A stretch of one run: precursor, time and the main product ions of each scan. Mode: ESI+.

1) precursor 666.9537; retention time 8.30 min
m/z|Intensität (%)
81.0312|14
87.0441|100
200.1198|16
203.1242|17
229.1441|18
287.1860|11
316.2071|13
325.1983|22
337.0958|8
341.1928|11
365.1389|17
523.4739|11
599.4213|18
646.4211|25
646.9340|12
663.4636|10
663.5532|21
664.4696|16
664.5483|11
664.6118|9
664.9686|14
666.9495|93

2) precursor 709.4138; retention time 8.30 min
m/z|Intensität (%)
99.0802|6
117.0920|4
166.1304|5
175.1317|10
184.0731|7
224.1724|3
255.1740|3
320.2603|4
337.1084|24
338.1065|5
363.3896|3
365.1372|38
366.1421|11
597.2763|5
653.3561|5
692.6640|3
706.4637|5
706.9736|3
707.4021|29
707.4802|9
707.5634|6
709.4161|100

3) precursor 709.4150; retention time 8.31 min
m/z|Intensität (%)
115.0750|3
157.1219|2
175.1338|2
184.0740|3
200.1252|2
233.1777|3
237.1386|2
251.0073|2
337.1049|10
365.1346|24
366.1360|9
410.3940|2
425.3189|2
475.2067|2
651.3384|5
653.3420|3
706.4382|3
706.4926|3
706.9601|3
707.3973|31
707.4816|4
709.4113|100

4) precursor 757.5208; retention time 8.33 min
m/z|Intensität (%)
99.0792|2
117.0902|6
175.1309|5
184.0727|9
186.1225|4
215.1452|3
233.1738|3
273.1909|3
363.2920|2
365.1375|9
366.1378|2
389.2624|3
445.2285|2
563.3802|2
613.5585|3
621.4401|2
746.5209|4
747.0403|2
754.5809|2
755.0392|15
755.5452|8
757.5190|100

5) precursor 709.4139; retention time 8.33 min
m/z|Intensität (%)
87.0445|7
115.0690|7
117.0909|7
164.2044|6
175.1384|6
184.0744|15
243.1250|6
282.6874|6
337.1060|14
365.1351|57
366.1429|5
429.2730|7
521.1969|5
621.4120|5
653.3544|8
658.4953|6
702.9170|6
706.5057|6
706.9976|6
707.4006|38
707.4791|9
709.4154|100

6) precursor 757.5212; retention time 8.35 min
m/z|Intensität (%)
99.0781|2
117.0920|8
157.1221|1
175.1347|3
184.0708|8
215.1450|3
233.1753|2
244.1625|2
273.1809|4
291.2155|1
331.2272|2
337.1057|3
365.1346|3
371.2441|2
389.2574|2
563.3711|3
613.5526|2
746.5176|2
747.0292|1
755.0400|14
755.5421|17
757.5197|100

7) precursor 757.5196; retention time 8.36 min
m/z|Intensität (%)
117.0900|4
175.1331|2
184.0743|6
186.1243|2
215.1452|3
233.1741|3
244.1644|2
273.1811|2
302.2056|2
313.1964|2
365.1414|3
371.2471|1
389.2502|2
447.2912|2
448.2944|2
505.3399|2
679.4575|2
737.5026|2
754.5931|2
755.0372|10
755.5460|11
757.5208|100

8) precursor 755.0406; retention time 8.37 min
m/z|Intensität (%)
117.0905|31
157.1232|9
175.1333|16
184.0751|23
215.1487|9
233.1745|17
273.1898|15
291.2160|7
331.2238|7
363.2905|8
365.1345|11
389.2487|20
445.2766|8
447.2903|19
487.3258|8
505.3353|13
563.3784|14
621.4246|16
679.4608|8
737.5089|11
752.5684|15
755.0411|100

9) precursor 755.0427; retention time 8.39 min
m/z|Intensität (%)
117.0910|25
175.1309|18
184.0730|13
186.1242|11
215.1443|25
233.1751|24
244.1686|23
273.1869|15
302.2111|12
331.2221|16
389.2538|23
447.2975|23
448.2947|11
505.3335|20
563.3779|24
621.4190|17
679.4650|19
737.4965|13
746.5253|15
747.0163|15
752.5565|12
755.0460|100

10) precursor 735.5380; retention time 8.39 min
m/z|Intensität (%)
87.0426|35
99.0795|36
101.1016|13
108.0868|39
115.0752|13
117.0918|65
137.1051|19
146.1187|12
157.1203|25
166.1293|13
175.1335|100
176.1402|27
184.0771|18
204.1545|87
233.1744|67
262.1981|42
291.2165|24
306.2802|13
337.1078|18
563.3692|12
570.4634|14
733.5438|35

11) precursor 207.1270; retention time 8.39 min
m/z|Intensität (%)
83.0599|8
124.0908|12
139.1161|3
147.9814|4
148.0857|27
150.0657|6
150.1918|2
165.1139|58
166.0990|11
166.1166|8
207.1244|100

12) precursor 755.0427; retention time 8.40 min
m/z|Intensität (%)
115.0746|9
117.0896|43
184.0732|21
215.1422|9
233.1761|24
244.1663|20
273.1903|12
302.2087|12
389.2526|15
447.2955|19
503.3196|15
505.3392|19
563.3743|28
564.3727|10
621.4208|13
679.4551|16
737.5113|13
746.5308|12
747.0368|16
751.5673|15
752.5635|12
755.0398|100

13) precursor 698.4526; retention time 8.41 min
m/z|Intensität (%)
86.8787|3
87.0436|37
88.0460|4
136.0839|3
155.0720|3
173.1124|3
184.0743|7
203.1253|5
233.1910|3
255.1378|4
258.1716|3
311.3014|3
337.1005|4
341.2129|7
417.2422|3
524.4974|3
591.3531|4
675.4506|4
676.4369|3
695.9683|29
696.4734|26
698.4519|100

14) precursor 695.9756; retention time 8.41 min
m/z|Intensität (%)
87.0442|79
117.0862|11
145.0922|8
170.1227|8
200.1208|19
201.1315|8
203.1253|26
204.1258|9
255.1608|13
258.1614|13
349.2569|10
358.7912|8
365.1332|8
411.3809|9
490.3449|9
675.4450|9
675.9568|33
692.4920|9
692.5644|10
693.4990|32
694.4674|10
695.9838|100

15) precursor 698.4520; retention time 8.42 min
m/z|Intensität (%)
87.0442|12
127.9169|2
139.0705|2
184.0708|4
200.1248|6
203.1288|4
229.1481|3
251.1968|2
258.1642|2
261.1693|2
287.1878|2
337.1021|4
372.2403|2
399.2347|2
560.8710|2
675.4462|3
675.9559|4
695.4464|2
695.5717|3
695.9738|25
696.4733|19
698.4532|100

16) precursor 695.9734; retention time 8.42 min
m/z|Intensität (%)
87.0435|69
145.0881|7
175.1322|6
195.1549|5
203.1272|16
229.1396|17
233.1702|6
258.1642|7
261.1703|6
337.1037|14
456.3733|6
475.2802|6
573.3148|5
648.4204|7
650.2318|5
675.1967|5
675.4589|9
675.9570|14
677.4637|5
692.4836|11
693.4931|20
695.9751|100

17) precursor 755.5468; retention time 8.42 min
m/z|Intensität (%)
81.0305|23
115.0741|27
117.0905|46
175.1271|31
184.0733|47
233.1797|26
244.1650|21
273.1852|26
302.2054|16
331.2178|16
360.2511|17
389.2513|33
447.2937|36
505.3390|32
563.3772|28
564.3809|20
621.4215|22
679.4539|27
737.5026|26
753.0641|21
754.0349|30
755.5433|100

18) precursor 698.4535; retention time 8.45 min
m/z|Intensität (%)
81.0316|3
87.0432|14
115.0739|2
117.0919|2
200.1229|2
203.1299|2
229.1344|3
258.1656|4
261.1623|2
287.1479|2
287.1856|2
319.2037|2
337.1105|2
339.2927|4
415.2487|2
417.2487|3
675.4489|1
675.9534|2
676.4467|2
695.9745|21
696.4769|22
698.4523|100

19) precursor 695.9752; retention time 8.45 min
m/z|Intensität (%)
87.0446|89
88.0469|9
145.0853|12
175.1317|10
184.0720|9
215.1516|8
229.1431|17
233.1788|12
238.1479|8
258.1651|17
261.1648|8
337.1066|11
399.2324|9
411.2769|8
417.2467|9
472.4141|8
676.4525|9
689.4587|8
693.4255|9
693.4882|22
693.9971|14
695.9686|100

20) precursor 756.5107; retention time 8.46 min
m/z|Intensität (%)
99.0778|6
115.0775|7
117.0897|10
156.0921|5
175.1304|7
184.0722|18
215.1457|6
243.1553|7
244.1686|10
273.1891|6
291.2197|5
360.2552|6
365.1365|10
447.3103|6
505.3265|6
563.3713|6
621.4166|6
679.4597|6
753.4883|6
754.0378|21
754.5386|19
756.5130|100

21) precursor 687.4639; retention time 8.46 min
m/z|Intensität (%)
87.0440|100
117.0874|13
175.1414|10
177.0918|11
200.1272|22
203.1259|11
229.1372|9
233.1767|13
253.2859|10
258.1649|23
261.1657|13
273.1670|11
351.2484|10
395.2708|12
457.2663|12
475.3022|10
651.4484|12
683.9443|12
684.4427|13
685.4476|28
685.5158|15
685.8651|10

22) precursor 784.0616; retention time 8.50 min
m/z|Intensität (%)
117.0902|41
175.1327|19
184.0724|48
199.1306|8
244.1615|16
278.2557|8
291.2156|14
447.3018|13
448.2994|11
465.3516|8
505.3374|14
619.3981|8
621.4155|13
735.5026|10
737.4894|8
773.0702|8
775.5530|10
780.6046|11
781.4857|13
781.6160|11
782.4899|9
784.0698|100

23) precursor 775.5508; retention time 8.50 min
m/z|Intensität (%)
99.0816|33
117.0911|86
137.1026|14
175.1323|100
184.0755|31
186.1239|36
215.1468|47
233.0710|15
233.1760|63
244.1655|33
300.1824|14
331.2167|14
365.1332|24
371.2456|16
447.3075|14
505.3280|15
561.3597|16
610.5168|14
693.9933|36
772.5516|17
772.5887|14
773.5790|23

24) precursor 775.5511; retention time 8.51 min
m/z|Intensität (%)
81.0313|57
115.0755|13
117.0905|100
118.0919|12
175.1334|73
176.1340|11
184.0742|21
186.1246|46
215.1463|42
233.1723|36
235.1595|12
244.1664|24
273.1896|19
389.2464|20
411.3756|12
430.3755|15
447.3007|17
505.3328|13
693.9892|14
772.5972|16
773.6189|14
775.5537|13

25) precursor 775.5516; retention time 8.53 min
m/z|Intensität (%)
99.0812|16
117.0922|100
175.1342|91
184.0737|22
186.1263|53
215.1430|62
233.1786|38
244.1621|18
255.1520|12
273.1846|37
291.2127|18
302.2086|32
302.7062|10
331.2302|26
349.2651|18
389.2602|15
487.3230|10
505.3335|16
621.4164|16
679.4552|12
693.9892|11
773.5233|11

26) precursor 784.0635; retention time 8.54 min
m/z|Intensität (%)
117.0913|39
157.1180|8
175.1329|42
184.0751|25
186.1242|20
215.1429|14
233.1763|16
244.1703|15
260.2397|10
273.1909|17
302.2006|10
360.2527|7
389.2540|17
505.3354|16
563.3700|12
588.5461|13
679.4635|10
775.5535|21
776.0535|10
780.4674|8
781.5776|21
784.0635|100

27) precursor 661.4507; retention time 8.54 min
m/z|Intensität (%)
81.0317|4
87.0405|3
99.0795|13
101.0740|4
155.0771|3
157.1234|6
159.1402|4
206.1359|5
233.1774|5
235.1594|5
293.2032|4
307.2544|3
551.3363|5
583.2471|3
640.4244|5
656.5454|3
658.4767|4
658.9806|5
659.0031|6
659.4685|9
659.5135|6
661.4529|100

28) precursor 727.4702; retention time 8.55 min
m/z|Intensität (%)
87.0436|34
99.0796|6
108.0856|8
115.0764|6
117.0941|10
137.1045|6
175.1331|4
200.1257|5
203.1284|4
215.1490|5
229.1457|5
258.1630|7
287.1751|4
291.2064|4
341.1899|4
505.3289|4
704.4626|5
704.9795|4
709.6541|5
724.9975|42
725.4978|38
727.4739|100

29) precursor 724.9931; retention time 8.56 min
m/z|Intensität (%)
87.0430|77
99.0791|11
117.0907|45
137.1059|11
157.1240|14
175.1333|49
198.1234|12
200.1213|16
203.1272|23
234.1770|12
306.2811|12
316.2135|13
337.1008|20
337.2689|24
385.2301|12
407.3150|13
704.4642|13
704.9756|16
705.4828|16
721.5282|35
722.5257|31
724.9953|100

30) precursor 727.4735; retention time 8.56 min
m/z|Intensität (%)
81.0315|3
87.0439|21
99.0800|3
115.0771|3
117.0922|5
145.0842|3
157.1207|3
175.1297|4
200.1205|4
203.1307|4
214.1335|2
229.1438|3
233.1784|2
337.1004|6
337.2794|5
365.1396|2
704.4673|3
724.4595|2
724.9979|34
725.1498|2
725.4979|26
727.4742|100

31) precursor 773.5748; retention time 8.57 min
m/z|Intensität (%)
81.0302|19
99.0796|31
101.0956|19
117.0904|100
157.1204|15
175.1321|67
184.0718|21
186.1243|53
215.1458|33
233.1730|32
244.1657|66
273.1884|37
302.2115|28
389.2530|38
447.2982|28
505.3306|29
506.3399|17
563.3765|32
621.4214|36
679.4615|30
737.5021|19
738.5068|16

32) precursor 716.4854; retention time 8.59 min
m/z|Intensität (%)
81.0320|20
87.0437|100
99.0798|9
117.0925|13
145.0852|11
175.1309|9
186.1213|11
189.1325|7
193.1099|7
200.1235|46
203.1296|29
229.1064|7
229.1459|14
233.1740|17
258.1621|26
261.1760|7
306.2897|8
331.2543|7
337.1048|6
365.1395|7
713.4766|8
714.5719|6

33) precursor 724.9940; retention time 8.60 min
m/z|Intensität (%)
87.0441|100
108.0871|31
117.0919|31
175.1321|34
195.1473|13
200.1209|23
203.1247|10
204.1529|11
233.1787|19
261.1711|10
337.1080|18
337.2731|15
367.2627|11
573.3694|11
661.4484|10
685.4481|11
704.4702|20
705.4572|11
721.4626|9
722.5212|34
723.0171|14
724.9973|98

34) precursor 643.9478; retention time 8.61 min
m/z|Intensität (%)
99.0787|28
149.1403|28
154.0882|23
157.1208|97
206.1377|21
235.1631|22
276.0959|22
310.2787|28
331.2485|21
337.0977|62
338.1093|36
367.2563|21
385.2676|21
439.2804|21
477.3478|27
617.4109|23
640.4088|58
640.9185|99
641.4214|100
641.9398|30
642.4418|21
643.9475|48

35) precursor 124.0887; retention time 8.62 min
m/z|Intensität (%)
96.9356|2
107.0599|5
124.0867|100

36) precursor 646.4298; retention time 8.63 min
m/z|Intensität (%)
87.0458|8
99.0803|5
115.0770|6
157.1221|4
175.1287|6
190.9095|4
197.1175|4
235.1634|11
255.1653|5
262.2539|7
264.2706|6
293.7042|5
337.1042|48
365.0024|4
473.7633|4
543.3589|4
623.4198|6
623.9426|7
643.4937|4
643.9512|27
644.4622|11
646.4291|100

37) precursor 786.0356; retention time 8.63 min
m/z|Intensität (%)
99.0793|9
117.0896|7
175.1321|11
184.0731|18
233.1768|7
244.1686|12
273.1823|7
302.2066|8
331.2266|7
337.1081|8
365.1343|11
389.2540|9
447.2951|16
505.3373|10
563.3814|12
621.4117|17
679.4545|10
775.5519|12
783.0613|12
783.5567|16
784.0597|78
786.0347|100

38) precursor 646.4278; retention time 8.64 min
m/z|Intensität (%)
99.0782|13
127.1442|4
157.1287|8
159.1192|5
175.1323|5
177.1168|7
206.1394|9
229.1370|4
262.2680|6
264.2661|6
337.1022|77
365.1307|4
369.0751|4
460.0841|5
479.3690|6
575.9807|5
624.4446|7
643.3976|4
643.9514|22
644.4559|10
644.5114|6
646.4269|100

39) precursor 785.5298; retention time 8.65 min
m/z|Intensität (%)
99.0819|9
101.0980|5
117.0892|16
175.1329|15
184.0732|8
186.1264|8
233.1812|5
272.1787|5
337.1056|17
360.2512|6
365.1308|14
389.2575|11
471.3065|5
503.3250|5
563.3683|8
619.4047|7
679.4565|8
737.4985|6
783.0532|20
783.5656|16
783.6172|9
785.5364|100

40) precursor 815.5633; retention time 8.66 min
m/z|Intensität (%)
81.0298|6
99.0802|6
117.0925|16
184.0772|5
184.8905|4
186.1231|4
243.1370|4
264.2697|4
331.2119|7
337.1076|8
409.2600|4
447.2896|5
496.3317|4
679.4536|5
727.9642|5
795.5660|4
796.5539|4
805.0525|4
811.4712|5
813.0825|13
813.5750|12
815.5621|100

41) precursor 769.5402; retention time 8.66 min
m/z|Intensität (%)
87.0438|73
117.0899|35
175.1360|52
184.0724|100
229.1398|24
233.1785|27
244.1705|32
261.2191|23
299.2322|22
365.1362|36
389.2651|30
425.2015|21
445.2720|39
679.4600|27
719.4943|34
748.5043|23
749.0190|23
766.4908|22
766.5593|32
767.5112|42
768.0258|41
769.5342|80

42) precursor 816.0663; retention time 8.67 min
m/z|Intensität (%)
99.0780|3
115.0766|3
117.0919|8
157.1098|3
159.1373|4
175.1341|5
186.1209|5
233.1746|3
244.1612|3
267.1779|4
302.2075|5
337.1071|5
429.2876|4
447.2901|4
496.3270|4
612.4196|3
621.4174|3
813.0836|20
813.5870|20
814.0832|17
814.5444|5
816.0631|100

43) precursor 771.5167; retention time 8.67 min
m/z|Intensität (%)
87.0429|11
117.0901|6
184.0734|23
206.1388|5
215.1428|5
233.1777|4
258.1625|6
331.2325|5
337.1063|5
445.2766|4
447.2889|5
563.3787|7
719.9879|7
735.4944|5
748.5150|13
749.0146|10
768.5292|5
768.5746|6
769.0417|13
769.5419|16
769.8661|6
771.5142|100

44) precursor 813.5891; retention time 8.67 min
m/z|Intensität (%)
81.0323|14
99.0823|14
117.0906|60
175.1328|39
184.0745|20
264.2709|13
273.1809|14
313.2008|13
360.7567|15
409.7687|14
447.3032|14
467.3085|16
563.3843|20
795.5469|12
796.6639|13
809.4595|20
810.4737|16
810.6063|13
810.6285|13
811.5547|14
811.6016|19
813.5871|100

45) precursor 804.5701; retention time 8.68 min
m/z|Intensität (%)
87.0431|17
99.0789|24
108.0863|17
117.0902|100
157.1040|21
175.1351|27
184.0741|10
186.1254|13
215.1415|24
233.1713|19
244.1650|19
273.1913|12
389.2564|11
447.2921|9
505.3385|11
635.4567|8
727.9842|10
737.4990|9
738.5034|10
744.8477|9
795.5652|11
801.5682|11

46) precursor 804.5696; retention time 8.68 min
m/z|Intensität (%)
81.0303|29
99.0803|19
101.0966|26
108.0863|12
115.0784|13
117.0909|100
133.0838|13
159.1443|13
175.1332|82
176.1348|13
186.1252|25
215.1517|26
233.1752|50
244.1649|47
273.1788|14
291.2189|20
389.2509|22
621.4097|14
679.4603|26
745.1822|27
745.5152|14
802.4852|19

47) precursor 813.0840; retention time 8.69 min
m/z|Intensität (%)
81.0304|23
99.0825|18
117.0908|60
175.1362|18
184.0751|37
233.1767|36
244.1651|35
248.1649|12
273.1818|19
311.2080|12
325.2051|12
554.3811|15
554.8978|13
563.3694|14
671.4748|14
796.5424|12
804.5571|13
805.0705|18
809.6065|17
810.5959|27
811.1107|15
813.0908|100

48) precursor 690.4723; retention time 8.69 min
m/z|Intensität (%)
81.0301|7
89.0613|3
99.0795|4
117.0906|7
157.1211|7
163.1422|4
185.1131|4
206.1424|7
264.1480|4
264.1851|5
271.1502|3
331.2322|4
337.1065|4
550.5164|5
563.3909|3
585.3876|4
679.9702|5
687.4607|3
687.9966|12
688.4388|9
688.5031|11
690.4712|100

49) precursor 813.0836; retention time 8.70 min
m/z|Intensität (%)
101.0947|13
117.0921|30
175.1326|43
215.1424|12
233.1778|20
273.1862|23
302.2138|16
313.1964|12
389.2488|19
429.2969|11
447.2922|12
505.3388|12
554.8711|12
563.3817|14
622.4158|11
679.4521|19
737.4893|13
796.5353|12
805.0717|16
810.6074|13
811.1107|14
813.0858|100

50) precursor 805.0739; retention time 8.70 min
m/z|Intensität (%)
81.0323|14
87.0425|17
99.0796|31
101.0953|17
115.0745|22
116.0796|12
117.0910|100
157.1194|20
175.1328|51
186.1241|37
215.1471|39
233.1742|32
244.1652|27
270.7070|14
273.1880|34
291.2172|13
302.2080|21
355.0265|21
389.2573|16
447.3016|23
679.4634|18
737.4987|12

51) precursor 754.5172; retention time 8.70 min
m/z|Intensität (%)
87.0431|85
99.0781|11
184.0717|49
200.1182|14
203.1303|19
229.1468|22
258.1451|11
287.1797|11
337.1021|56
338.1081|16
363.2885|12
417.2397|21
487.8255|14
710.4855|12
733.4850|22
733.9951|18
734.5012|18
751.5350|31
752.0357|27
752.4502|15
752.5487|14
754.5193|100

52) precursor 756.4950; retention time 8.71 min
m/z|Intensität (%)
87.0432|21
88.0488|2
99.0813|2
145.0858|2
175.1370|2
184.0720|7
185.0770|2
203.1247|3
229.1421|2
291.2123|2
316.2175|2
337.1036|8
417.2451|2
591.3777|2
733.4887|5
733.9940|2
734.5099|4
754.0186|34
754.2152|3
754.5164|26
754.6093|2
756.4915|100

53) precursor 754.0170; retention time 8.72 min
m/z|Intensität (%)
79.0659|9
87.0435|96
88.0486|6
145.0822|12
175.1317|6
184.0732|30
200.1217|15
203.1239|13
316.2032|8
337.0738|7
337.1043|25
338.1112|14
341.1911|9
363.2877|7
506.3440|6
704.4686|10
704.9677|6
733.4868|22
733.9945|18
734.4930|16
751.5326|19
754.0149|100

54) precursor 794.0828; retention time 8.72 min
m/z|Intensität (%)
87.0445|18
99.0799|21
108.0866|11
115.0768|20
117.0906|52
157.1236|22
159.1420|14
166.1262|12
175.1317|100
184.0749|26
195.1485|12
233.1744|54
251.1926|11
262.1955|35
291.2159|26
320.2309|13
320.7403|11
337.1045|12
349.2643|16
367.2618|11
747.4665|10
756.9897|11

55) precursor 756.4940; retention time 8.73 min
m/z|Intensität (%)
87.0437|14
115.0773|2
184.0743|7
200.1172|2
203.1251|3
229.1437|4
287.1893|2
337.1077|7
338.1104|2
365.1326|2
533.3359|2
704.4739|2
710.9963|2
733.4871|4
733.9821|2
734.4872|2
752.5355|3
753.5272|2
754.0188|41
754.1768|2
754.5206|31
756.4938|100

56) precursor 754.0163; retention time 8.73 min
m/z|Intensität (%)
81.0300|14
87.0438|54
99.0814|16
175.1316|15
184.0745|23
200.1192|19
203.1289|15
204.1281|9
229.1415|20
233.1730|11
261.1720|13
337.1063|30
345.2336|17
649.4195|9
704.4684|14
733.4886|28
734.0036|24
734.4913|16
751.4690|9
751.5321|40
752.0380|26
754.0161|100

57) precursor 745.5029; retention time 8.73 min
m/z|Intensität (%)
81.0329|22
87.0439|100
99.0798|23
117.0892|39
157.1212|13
175.1290|16
184.0724|84
186.1230|11
200.1224|30
203.1292|12
229.1394|20
233.1764|16
258.1626|34
302.2093|12
338.1082|12
591.3685|12
737.5062|13
742.5716|23
743.1841|15
743.5702|32
743.8586|20
745.5139|57

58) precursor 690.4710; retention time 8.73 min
m/z|Intensität (%)
81.0327|5
95.0864|4
99.0792|4
157.1200|10
158.1330|3
184.0759|4
196.1445|4
203.1323|4
206.1474|5
235.1598|3
255.1578|4
337.0936|4
363.1889|3
365.1399|4
369.1979|3
687.4820|9
687.5299|6
687.9921|7
688.3552|4
688.4322|5
688.5101|5
690.4742|100

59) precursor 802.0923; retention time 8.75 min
m/z|Intensität (%)
87.0439|28
99.0802|41
101.0957|33
115.0745|44
117.0896|100
157.1219|34
175.1335|98
186.1247|76
215.1468|52
233.1743|58
244.1642|73
273.1861|69
291.2155|27
302.2077|83
331.2272|40
389.2498|30
447.2953|62
505.3364|47
563.3729|44
621.4162|49
737.5032|57
795.5511|36

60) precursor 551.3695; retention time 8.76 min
m/z|Intensität (%)
87.0439|11
101.0718|7
108.0890|6
175.1323|8
184.8899|4
186.1274|7
192.1295|5
214.1610|4
239.8790|5
262.2495|5
282.2786|6
296.2559|5
298.3454|7
311.2487|5
387.1551|5
395.0820|5
410.7148|4
499.5672|5
501.3157|5
531.3510|5
549.3762|6
551.3663|100

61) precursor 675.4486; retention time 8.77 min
m/z|Intensität (%)
99.0808|3
140.9799|3
157.1248|10
206.1341|5
206.1559|4
235.1579|5
261.1721|6
264.1818|7
293.2012|5
337.1045|45
338.1121|6
349.2574|3
357.2808|5
365.1340|100
366.1361|11
587.4089|4
652.4524|5
664.4340|4
672.4971|4
672.9692|31
673.4681|17
675.4501|75

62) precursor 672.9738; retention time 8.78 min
m/z|Intensität (%)
87.0462|29
99.0788|38
135.0814|22
157.1241|100
206.1340|34
206.1526|30
281.2700|23
337.1072|22
357.2804|38
437.2369|23
445.2674|25
541.3611|22
631.4025|22
651.5773|24
652.9523|28
669.4196|85
669.6188|35
669.9257|53
670.4281|45
670.5010|47
670.9614|47
672.9651|96

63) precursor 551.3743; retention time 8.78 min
m/z|Intensität (%)
87.0449|9
157.1226|8
186.1273|9
188.9569|6
206.1481|6
215.1454|6
233.1686|7
267.8459|6
282.2758|13
298.3558|9
299.3567|6
331.1978|10
421.2618|6
446.7258|7
447.2987|9
458.8154|9
467.8074|7
505.3605|9
506.3372|6
545.8657|7
549.4955|8
551.3714|100

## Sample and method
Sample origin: Homo sapiens
MS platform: maXis
Material: feces
Project: Danone fermentation study
